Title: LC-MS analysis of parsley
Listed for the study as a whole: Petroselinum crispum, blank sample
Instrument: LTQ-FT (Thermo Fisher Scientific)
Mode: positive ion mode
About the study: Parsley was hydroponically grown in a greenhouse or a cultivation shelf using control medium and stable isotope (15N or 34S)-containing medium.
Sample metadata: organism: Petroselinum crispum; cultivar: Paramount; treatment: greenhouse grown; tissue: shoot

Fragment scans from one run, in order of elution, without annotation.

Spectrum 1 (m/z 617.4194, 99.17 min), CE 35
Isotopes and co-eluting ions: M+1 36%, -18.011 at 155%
Strong: 559.3275 / 599.4591. Medium: 239.1839 / 289.1470 / 295.1836 / 300.0949 / 425.2470 / 427.1898 / 430.8807 / 459.5027 / 463.2097 / 483.2596 / 485.6897 / 499.4254 / 500.9611 / 541.3546 / 543.0556 / 557.6122 / 571.4548 / 573.6046 / 575.5292 / 589.3963 / 600.2820. Weak: 247.1257 / 262.1023 / 313.3833 / 335.1833 / 357.3463 / 423.6703 / 429.1631 / 450.3234 / 498.0471 / 517.4855 / 518.9711 / 529.1379 / 581.3900.

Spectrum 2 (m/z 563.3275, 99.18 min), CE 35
Strong: 365.0914 / 526.8314. Medium: 235.0494 / 264.9619 / 309.0375 / 366.0833 / 526.0276. Weak: 191.0154 / 277.1567 / 352.8918 / 527.9736 / 544.7426.

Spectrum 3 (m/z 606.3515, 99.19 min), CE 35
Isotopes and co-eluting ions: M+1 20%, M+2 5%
Strong: 408.9881. Medium: 191.0037 / 235.0488 / 265.0193 / 278.9056 / 309.0751 / 323.0433 / 367.0350 / 570.2419 / 571.0070. Weak: 221.1368 / 263.1360 / 352.7803.

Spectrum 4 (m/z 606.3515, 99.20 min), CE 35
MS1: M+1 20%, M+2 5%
Strong: 409.1644 / 410.1339 / 571.5608. Medium: 190.9302 / 192.0610 / 235.0931 / 264.9646 / 265.9053 / 278.8163 / 279.9162 / 309.0361 / 310.0504 / 323.1324 / 366.9740 / 367.9551 / 572.2170 / 589.6020. Weak: 219.9828 / 220.9775 / 222.1817 / 235.9851 / 263.9734 / 271.2823 / 322.2363 / 324.0426 / 413.7788 / 475.0806 / 519.6078 / 533.2643 / 547.5185.

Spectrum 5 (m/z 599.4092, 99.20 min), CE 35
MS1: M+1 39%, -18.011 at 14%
Strong: 222.9225 / 366.4089 / 394.4742 / 443.3456 / 524.4525 / 540.2194 / 542.4738 / 558.3489 / 564.6176 / 582.4361. Medium: 189.2097 / 195.1786 / 207.2050 / 226.1792 / 233.2741 / 257.1995 / 262.8945 / 275.2048 / 291.1626 / 299.3105 / 311.1573 / 317.3685 / 337.1694 / 365.3350 / 377.4457 / 378.1745 / 390.4229 / 398.0812 / 411.2836 / 414.6893 / 418.3031 / 421.4487 / 434.3471 / 490.4322 / 514.5900 / 556.2830.

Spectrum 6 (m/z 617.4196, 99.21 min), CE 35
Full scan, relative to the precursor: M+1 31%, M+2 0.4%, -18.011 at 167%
Strong: 365.3920 / 560.4775 / 572.3154 / 573.6636 / 599.6880 / 600.6401. Medium: 207.1294 / 224.0894 / 255.1142 / 266.2449 / 279.1188 / 299.1500 / 305.9117 / 369.2050 / 394.3485 / 395.3273 / 400.2875 / 405.3406 / 414.3999 / 416.3119 / 430.4368 / 450.5423 / 459.2439 / 482.8245 / 486.3406 / 487.7197 / 490.2631 / 497.0903 / 530.4459 / 542.9541 / 555.4808 / 556.5938 / 558.2748 / 574.4480 / 582.6750 / 590.3355.

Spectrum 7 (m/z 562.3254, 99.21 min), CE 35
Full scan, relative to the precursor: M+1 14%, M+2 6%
Strong: 365.1182 / 366.0432 / 367.0991 / 527.9346 / 528.9755. Medium: 234.9190 / 264.9229 / 266.0035 / 267.0912 / 309.1096 / 310.1251 / 311.1078 / 527.1987 / 545.1319 / 545.9932. Weak: 189.0850 / 191.0155 / 191.9617 / 235.9529 / 237.0318 / 277.0496 / 278.2119 / 279.0650 / 352.9658 / 353.8301 / 354.9707 / 397.1596.

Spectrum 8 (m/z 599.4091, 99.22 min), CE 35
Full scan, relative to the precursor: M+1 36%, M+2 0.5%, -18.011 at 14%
Strong: 210.0874 / 273.0861 / 378.2693 / 431.4006 / 432.1385 / 516.2174 / 524.4487 / 540.4880 / 542.1784 / 558.6777 / 582.1094. Medium: 168.8022 / 198.1887 / 202.2414 / 209.1794 / 218.2128 / 236.2053 / 242.0764 / 259.2186 / 290.0111 / 292.1945 / 339.2382 / 365.4433 / 379.7006 / 385.1970 / 388.2072 / 390.3079 / 391.2710 / 417.2881 / 440.4775 / 458.3162 / 462.2430 / 468.2713 / 507.4008 / 515.2873 / 582.7776.

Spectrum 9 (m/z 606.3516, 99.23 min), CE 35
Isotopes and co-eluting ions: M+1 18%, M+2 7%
Strong: 191.0321 / 408.9080 / 410.0493. Medium: 191.9756 / 234.9900 / 271.0815 / 278.9471 / 280.0821 / 308.8419 / 310.0704 / 323.1655 / 324.0467 / 367.0799 / 367.9932 / 435.5175 / 475.0659 / 545.4172 / 547.3837 / 549.3790 / 571.4024 / 572.0107 / 588.4265 / 589.6257. Weak: 220.2007 / 221.1552 / 280.8531 / 352.1169 / 352.7395 / 415.1390 / 423.2323 / 439.2665 / 454.4044 / 497.5661 / 519.2375 / 533.3655 / 551.4168.

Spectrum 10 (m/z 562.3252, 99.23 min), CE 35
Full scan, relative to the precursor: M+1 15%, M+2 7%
Strong: 365.0527 / 366.1102 / 367.1972 / 527.8528 / 528.9460. Medium: 191.1134 / 234.8726 / 264.8921 / 265.9448 / 266.9618 / 309.0533 / 310.0963 / 311.1309 / 527.0060. Weak: 189.1362 / 192.1289 / 235.9759 / 237.0333 / 277.1018 / 278.9995 / 351.1061 / 352.2778 / 353.8627 / 354.8483 / 525.9411 / 545.0258 / 545.6702 / 546.7387.

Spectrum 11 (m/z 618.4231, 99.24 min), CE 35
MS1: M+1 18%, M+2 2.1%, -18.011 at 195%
Strong: 600.5289. Medium: 178.9621 / 296.2562 / 351.2495 / 363.2810 / 389.2447 / 428.6594 / 438.3141 / 467.0045 / 484.4884 / 492.7198 / 544.3142 / 558.7432 / 560.1329 / 565.2545 / 571.7691 / 582.2855 / 584.1477 / 590.4965 / 599.5399. Weak: 226.1304 / 258.1140 / 264.9205 / 335.2667 / 337.3848 / 366.3027 / 394.1495 / 430.2313 / 446.5279 / 503.4370 / 531.5230 / 546.5358 / 556.0331 / 560.8640 / 574.5212 / 602.0170.

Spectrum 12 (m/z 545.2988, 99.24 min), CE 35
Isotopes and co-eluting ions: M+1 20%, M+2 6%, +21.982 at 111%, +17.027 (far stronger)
Strong: 394.2960 / 527.1195. Medium: 184.0836 / 192.9889 / 269.3041 / 292.9904 / 323.0728 / 327.2228 / 337.2262 / 363.4014 / 379.3771 / 383.2743 / 395.4681 / 415.3812 / 425.4103 / 427.2125 / 445.2559 / 457.3334 / 471.1874 / 476.6958 / 487.4582 / 495.4751 / 499.0283 / 501.4902 / 517.4589. Weak: 253.1131 / 255.1035 / 296.2767 / 343.0895 / 378.7603 / 389.2419 / 439.4594 / 441.2388 / 453.4970 / 477.4381 / 509.4308.

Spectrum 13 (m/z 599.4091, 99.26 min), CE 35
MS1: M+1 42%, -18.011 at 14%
Strong: 418.2473 / 542.5057 / 582.4602. Medium: 252.2725 / 252.9699 / 272.0229 / 292.0989 / 299.0864 / 300.0938 / 302.2477 / 305.3632 / 312.2260 / 314.2695 / 316.1770 / 331.1938 / 337.3557 / 341.3000 / 345.8073 / 347.3743 / 365.2515 / 377.2158 / 378.4478 / 388.2733 / 392.4385 / 405.4095 / 431.3004 / 432.4534 / 474.3453 / 500.3295 / 516.3878 / 526.5568 / 540.2354 / 541.1609 / 554.1360 / 564.1470 / 583.3235.

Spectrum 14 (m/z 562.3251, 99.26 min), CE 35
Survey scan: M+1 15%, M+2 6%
Strong: 365.0861 / 366.0768 / 367.1860 / 527.9443 / 528.8569. Medium: 190.9787 / 234.9603 / 265.0043 / 266.0733 / 267.0526 / 309.2448 / 310.2163 / 311.1331 / 353.9804 / 527.0461. Weak: 189.1565 / 192.0897 / 193.1446 / 235.9446 / 236.9063 / 277.0735 / 279.0715 / 322.2781 / 351.9122 / 353.1185 / 354.8766 / 545.2413 / 545.8422 / 546.5997.

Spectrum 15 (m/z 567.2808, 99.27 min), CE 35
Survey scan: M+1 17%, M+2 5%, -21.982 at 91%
Strong: 366.2236 / 367.1364 / 368.0753 / 369.0967 / 530.8133. Medium: 192.8935 / 235.1453 / 236.1582 / 266.7964 / 268.3111 / 269.0727 / 270.9258 / 305.2152 / 310.3157 / 312.2776 / 313.1378 / 325.2645 / 355.7529 / 365.0446 / 370.1542 / 405.3138 / 433.0109 / 434.2488 / 449.4848 / 477.3788 / 488.2220 / 503.4355 / 507.6129 / 523.4614 / 529.8382 / 532.0507 / 548.3922 / 549.2688 / 549.8756. Weak: 272.1743 / 281.0370.

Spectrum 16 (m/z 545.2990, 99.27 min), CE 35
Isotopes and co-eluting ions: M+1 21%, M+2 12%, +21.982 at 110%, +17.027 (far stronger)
Strong: 394.3418 / 527.3307. Medium: 311.2828 / 409.3019 / 413.4160 / 415.1665 / 432.7056 / 449.3284 / 485.4434 / 486.4637 / 501.2374 / 508.9568 / 517.3901 / 526.3600. Weak: 178.9530 / 192.8939 / 237.2286 / 271.0215 / 297.0587 / 323.1609 / 327.3972 / 349.3605 / 357.1181 / 365.1669 / 382.9240 / 389.2647 / 401.3237 / 405.2518 / 427.4423 / 447.3978 / 452.4207 / 457.3275 / 471.3563 / 487.4584 / 509.6703 / 530.9976.

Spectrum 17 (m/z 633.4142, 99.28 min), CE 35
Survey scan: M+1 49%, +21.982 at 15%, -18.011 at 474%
Strong: 262.9666 / 271.2060 / 335.0693 / 431.5195 / 459.4248 / 472.8707 / 531.4194 / 545.6041 / 571.3267 / 573.5336 / 575.4017 / 577.3744 / 614.4832 / 615.3229. Medium: 211.0677 / 255.1290 / 283.2548 / 301.2008 / 303.3630 / 345.2653 / 349.1794 / 361.0762 / 404.8649 / 411.1904 / 419.0891 / 419.6970 / 425.1169 / 447.4537 / 477.2585 / 487.2282 / 511.7267 / 517.3268 / 529.1846 / 559.3790 / 569.3882 / 589.4720.

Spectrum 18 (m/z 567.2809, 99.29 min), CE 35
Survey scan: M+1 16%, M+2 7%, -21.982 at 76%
Strong: 365.1906 / 366.3067 / 367.0930 / 368.1107 / 530.3174 / 530.9666 / 548.9349. Medium: 234.9767 / 236.9832 / 238.0125 / 267.0975 / 268.8404 / 271.1190 / 273.1724 / 277.1412 / 305.1583 / 308.9411 / 312.1857 / 313.1130 / 322.9172 / 325.0626 / 369.0684 / 380.1754 / 387.3783 / 435.2216 / 477.3884 / 478.2852 / 493.4800 / 507.2330 / 509.3444 / 522.5853 / 523.3071 / 531.9159 / 547.8879 / 549.6398. Weak: 311.0237.

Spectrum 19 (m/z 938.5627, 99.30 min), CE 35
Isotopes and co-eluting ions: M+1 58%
Strong: 417.4333 / 418.2554 / 431.3216 / 432.0237 / 433.2528 / 471.1606 / 640.8846 / 836.3237 / 903.1917 / 920.3474. Medium: 458.2577 / 567.2684 / 668.9985 / 683.6412 / 685.4898 / 864.7108 / 876.5123 / 906.3437.

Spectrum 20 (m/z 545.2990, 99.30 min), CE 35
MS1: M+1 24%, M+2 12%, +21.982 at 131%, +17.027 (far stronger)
Strong: 394.3358 / 527.3552. Medium: 255.0750 / 287.3414 / 296.2672 / 323.2079 / 335.2322 / 357.3312 / 363.1439 / 367.1432 / 372.7514 / 395.2142 / 411.3625 / 425.4526 / 461.0723 / 473.4599 / 481.3870 / 487.4626 / 501.3298 / 517.7155 / 528.0865. Weak: 192.9277 / 194.9669 / 215.9683 / 235.1403 / 252.8842 / 277.1686 / 297.7972 / 337.2997 / 415.2800 / 420.8270 / 441.0123 / 445.1140 / 453.3393 / 459.4050 / 499.4333.

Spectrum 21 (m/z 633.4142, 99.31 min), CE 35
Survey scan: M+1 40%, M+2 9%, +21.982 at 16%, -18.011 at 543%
Strong: 271.1845 / 545.4818 / 573.4924 / 575.5137 / 615.5338. Medium: 190.1114 / 205.2369 / 313.0384 / 349.2134 / 365.2979 / 384.3331 / 401.3417 / 405.3765 / 413.2891 / 419.2756 / 421.1800 / 429.3412 / 442.0953 / 472.5320 / 485.4235 / 491.4577 / 499.1523 / 501.1179 / 506.7593 / 513.5537 / 517.5317 / 527.6094 / 547.2670 / 553.2757 / 567.2885 / 571.4749 / 572.7463 / 586.8964 / 587.6831 / 597.3487 / 614.8997.

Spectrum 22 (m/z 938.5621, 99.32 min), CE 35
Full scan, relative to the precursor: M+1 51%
Strong: 408.1160 / 417.2766 / 430.9706 / 449.2693 / 507.9937 / 685.6337 / 835.0564 / 859.9138 / 903.3619. Medium: 355.3657 / 385.2535 / 754.3335 / 774.3705 / 909.3683 / 920.8553.

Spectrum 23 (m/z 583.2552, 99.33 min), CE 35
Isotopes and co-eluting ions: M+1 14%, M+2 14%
Strong: 564.5215. Medium: 165.1129 / 195.1529 / 225.1551 / 234.9825 / 252.2757 / 395.2350 / 413.2714 / 414.3787 / 422.1072 / 442.4839 / 506.4343 / 522.2800 / 523.2755 / 524.4914 / 526.5114 / 565.5273. Weak: 199.1922 / 255.1295 / 276.2355 / 287.9253 / 304.1474 / 312.3101 / 317.1190 / 336.2984 / 351.3875 / 362.3796 / 364.4380 / 376.6806 / 393.2812 / 423.2055 / 441.8085 / 445.3295 / 482.3177 / 508.5933 / 540.5864.

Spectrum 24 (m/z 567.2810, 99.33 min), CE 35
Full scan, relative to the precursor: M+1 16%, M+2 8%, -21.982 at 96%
Strong: 365.1405 / 366.1089 / 367.2104 / 368.1395 / 369.1287 / 530.8699 / 531.8162. Medium: 265.9884 / 266.9680 / 269.1996 / 281.2939 / 305.1887 / 312.1288 / 396.8580 / 405.1519 / 427.4619 / 477.3303 / 479.2432 / 523.4215 / 527.9045 / 528.7096 / 529.9179 / 548.7501 / 549.6207. Weak: 193.2354 / 250.7895 / 268.0671 / 352.2730 / 353.3408 / 356.2747 / 370.0974 / 395.3790 / 451.2106 / 478.2640 / 507.4290 / 524.6251.

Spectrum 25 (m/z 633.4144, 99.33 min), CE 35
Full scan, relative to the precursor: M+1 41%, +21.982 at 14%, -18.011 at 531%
Strong: 277.3169 / 383.1702 / 471.4707 / 545.6326 / 558.6989 / 573.5216 / 575.3949 / 589.4116 / 615.1690 / 615.7770. Medium: 220.0719 / 239.1922 / 261.2537 / 311.1830 / 318.9439 / 323.3069 / 347.2667 / 387.4758 / 403.7717 / 423.2946 / 433.4578 / 438.3270 / 443.4127 / 450.4641 / 467.1321 / 475.5474 / 488.5361 / 517.5480 / 519.3008 / 559.4305 / 574.4641 / 577.1304 / 587.6215 / 597.6511 / 601.4497 / 605.3356.

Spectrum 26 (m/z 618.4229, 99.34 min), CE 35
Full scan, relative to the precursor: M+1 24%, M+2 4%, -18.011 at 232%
Strong: 221.0603 / 414.2101 / 559.2657 / 560.2806 / 582.4293 / 600.3221. Medium: 222.1390 / 225.0406 / 309.2918 / 313.0421 / 341.4082 / 344.2775 / 379.1884 / 393.7207 / 407.2246 / 425.2675 / 427.3301 / 428.0576 / 431.4357 / 432.3073 / 457.2581 / 458.0491 / 490.5963 / 516.7122 / 529.8162 / 542.4541 / 555.3701 / 558.4094 / 564.3196 / 565.2338 / 573.4860 / 589.0979 / 590.4954 / 598.4496 / 599.6147.

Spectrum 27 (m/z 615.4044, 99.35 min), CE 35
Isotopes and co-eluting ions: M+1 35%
Strong: 558.5370 / 598.4875. Medium: 221.9647 / 234.2660 / 237.3012 / 247.1560 / 261.1309 / 312.2872 / 314.9805 / 364.1439 / 390.4277 / 420.4105 / 426.7706 / 430.3837 / 456.3642 / 457.6541 / 514.0934 / 556.4363 / 557.7890 / 597.7656. Weak: 233.1350 / 253.1453 / 273.0483 / 276.2287 / 327.3140 / 352.7585 / 366.1583 / 378.2390 / 415.3040 / 445.2546 / 446.5300 / 480.4374 / 498.5546 / 540.5893 / 570.5463 / 574.3926.

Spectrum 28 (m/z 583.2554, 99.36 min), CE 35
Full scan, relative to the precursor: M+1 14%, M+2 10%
Strong: 564.4214. Medium: 235.1047 / 249.2154 / 263.2183 / 269.2004 / 273.3212 / 276.2368 / 281.9886 / 299.2537 / 311.2475 / 312.2956 / 358.3734 / 362.3822 / 396.4233 / 410.3215 / 414.3939 / 442.3750 / 456.2829 / 462.4083 / 480.3799 / 482.0808 / 483.4649 / 488.2114 / 505.6609 / 522.3788 / 523.5223 / 524.4531 / 540.4024 / 565.4832. Weak: 287.3153 / 371.3893 / 374.7783 / 376.1674 / 413.3381 / 453.4432 / 515.3345.

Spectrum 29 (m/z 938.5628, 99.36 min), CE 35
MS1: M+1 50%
Strong: 416.2998 / 417.2762 / 435.1776 / 457.2549 / 495.2341 / 685.4752 / 686.5067 / 801.9146 / 878.4081. Medium: 325.1396 / 334.0840 / 347.0087 / 417.9800 / 430.8719 / 432.1661 / 449.4416 / 450.1616 / 472.3804 / 555.3009 / 575.6984 / 610.7606 / 703.0695 / 786.2195 / 834.0943 / 885.4911 / 920.5327.

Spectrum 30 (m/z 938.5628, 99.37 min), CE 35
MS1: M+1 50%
Strong: 418.0245 / 419.0363 / 436.3063 / 450.3882 / 687.6954 / 904.1040. Medium: 303.2715 / 334.2936 / 431.0421 / 432.1541 / 449.1624 / 451.3039 / 481.2933 / 526.3740 / 627.7029 / 631.4417 / 663.4568 / 703.3353 / 713.4733 / 727.3325 / 749.9521 / 791.5035 / 807.2635 / 809.5956 / 836.7003 / 838.2241 / 851.4601 / 881.2678 / 882.1363 / 895.3997 / 907.7720 / 921.9311. Weak: 523.3922 / 704.6095.

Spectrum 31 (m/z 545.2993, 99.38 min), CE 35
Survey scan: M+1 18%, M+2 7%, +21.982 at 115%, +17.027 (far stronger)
Strong: 320.9875 / 394.4156 / 509.1555 / 510.2308 / 527.3524 / 528.4182. Medium: 192.9993 / 193.8831 / 201.0626 / 221.1451 / 232.8165 / 235.2705 / 265.2002 / 300.2680 / 326.2172 / 357.7427 / 379.2544 / 380.3770 / 383.2084 / 409.4490 / 419.2130 / 421.0887 / 440.2429 / 447.2818 / 448.3764 / 451.2393 / 457.4161 / 476.2021 / 477.3350 / 482.7685 / 484.4344 / 487.5043 / 488.4516 / 500.3951 / 502.2904 / 518.2995.

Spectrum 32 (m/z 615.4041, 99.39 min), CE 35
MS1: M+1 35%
Strong: 557.3534 / 597.4097. Medium: 221.1425 / 261.2393 / 377.2501 / 429.3334. Weak: 195.0777 / 235.0944 / 237.2178 / 247.1358 / 273.2936 / 275.2001 / 285.2009 / 287.1994 / 289.2484 / 299.1833 / 311.2471 / 313.3274 / 323.2558 / 351.2380 / 353.3984 / 363.2377 / 364.3404 / 389.2433 / 391.4431 / 411.4252 / 445.3420 / 447.3297 / 497.4691 / 513.3300 / 521.4550 / 539.3121 / 555.4861 / 579.5446.

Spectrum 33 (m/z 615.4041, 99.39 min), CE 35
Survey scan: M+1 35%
Strong: 430.2308 / 558.3288 / 598.4882. Medium: 335.3365 / 418.3552 / 429.0211 / 490.3719 / 557.2903. Weak: 193.1165 / 221.1726 / 235.1845 / 261.0427 / 262.2563 / 273.1279 / 278.1019 / 288.3542 / 297.2390 / 300.1211 / 308.1897 / 311.3880 / 324.2375 / 365.6546 / 382.4325 / 396.3785 / 397.3812 / 413.3520 / 419.3145 / 431.8741 / 438.2519 / 445.1725 / 446.3516 / 492.2888 / 496.0941 / 556.3736 / 574.1411 / 580.3507.

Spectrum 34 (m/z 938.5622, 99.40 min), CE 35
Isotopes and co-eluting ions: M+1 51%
Strong: 417.4549 / 418.2832 / 431.9240 / 435.3282 / 513.4434 / 525.5364 / 563.1694 / 627.0677 / 659.3593 / 685.2661 / 697.2341 / 710.5693 / 722.5330 / 758.5510 / 837.6380 / 850.9840 / 881.8895 / 921.8282. Medium: 416.6712 / 430.7792 / 450.2460 / 457.9835 / 645.7967 / 660.5863 / 759.1906 / 773.5537 / 811.3823 / 841.1663 / 877.8508 / 893.5732.

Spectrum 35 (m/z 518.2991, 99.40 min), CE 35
Strong: 321.0627 / 482.8777. Medium: 232.9098 / 264.9789 / 309.0824 / 352.8374 / 482.2629 / 500.8740. Weak: 351.0408 / 499.8941.

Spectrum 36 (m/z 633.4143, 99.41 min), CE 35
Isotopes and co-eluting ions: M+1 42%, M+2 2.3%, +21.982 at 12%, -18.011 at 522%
Strong: 575.5455 / 616.5236. Medium: 220.9234 / 265.1080 / 313.2349 / 330.0956 / 331.4012 / 364.2796 / 367.2626 / 378.3569 / 390.6617 / 397.0731 / 400.3680 / 401.3726 / 403.0441 / 414.8546 / 424.1404 / 445.2222 / 472.3031 / 473.2297 / 475.7522 / 484.0289 / 488.2595 / 492.1012 / 493.1628 / 519.0970 / 536.2112 / 558.7897 / 574.4733 / 576.4976 / 580.1493 / 589.0057 / 590.7892 / 600.4473 / 602.5237 / 617.5517.

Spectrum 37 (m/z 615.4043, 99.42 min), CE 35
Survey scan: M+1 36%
Strong: 597.3931. Medium: 261.0994 / 429.3597 / 557.4531. Weak: 221.2243 / 247.2941 / 273.2708 / 285.1151 / 287.3225 / 299.3163 / 311.2606 / 351.2193 / 353.2909 / 363.2233 / 377.2655 / 389.3023 / 391.2903 / 445.4438 / 447.4407 / 497.3970 / 513.3953 / 521.3953 / 539.3123 / 579.3520.

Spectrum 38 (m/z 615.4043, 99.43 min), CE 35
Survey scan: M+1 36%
Strong: 558.3366 / 598.4763. Medium: 390.4211 / 429.3472 / 430.3079 / 432.4761 / 540.4327 / 557.3959. Weak: 183.1894 / 209.1774 / 233.2086 / 246.0109 / 261.2290 / 263.2120 / 265.1783 / 283.3502 / 298.2060 / 322.7314 / 329.8862 / 362.3483 / 364.2390 / 365.4356 / 366.3704 / 376.4039 / 382.3424 / 388.2726 / 420.7773 / 433.4559 / 448.3608 / 514.3917 / 538.4784 / 554.1899 / 556.3488 / 574.6476 / 580.5583.

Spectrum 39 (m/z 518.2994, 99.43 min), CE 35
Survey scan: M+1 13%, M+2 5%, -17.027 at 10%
Strong: 321.0327 / 482.8513. Medium: 264.9744 / 309.0876 / 352.8248 / 482.1458 / 500.6728. Weak: 232.9991.

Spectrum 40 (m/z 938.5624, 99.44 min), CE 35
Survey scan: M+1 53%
Strong: 416.7338 / 418.3529 / 419.7098 / 431.3609 / 437.4499 / 592.7094 / 649.5630 / 669.5040 / 676.5241 / 693.3580 / 841.6855 / 865.3825 / 904.3084 / 909.6890 / 921.7800. Medium: 395.2456 / 430.6653 / 432.1245 / 449.2037 / 557.6130 / 593.6088 / 609.5682 / 647.2879 / 677.7436 / 687.9016 / 709.1989 / 783.7120 / 807.7787 / 825.6739 / 879.6070.
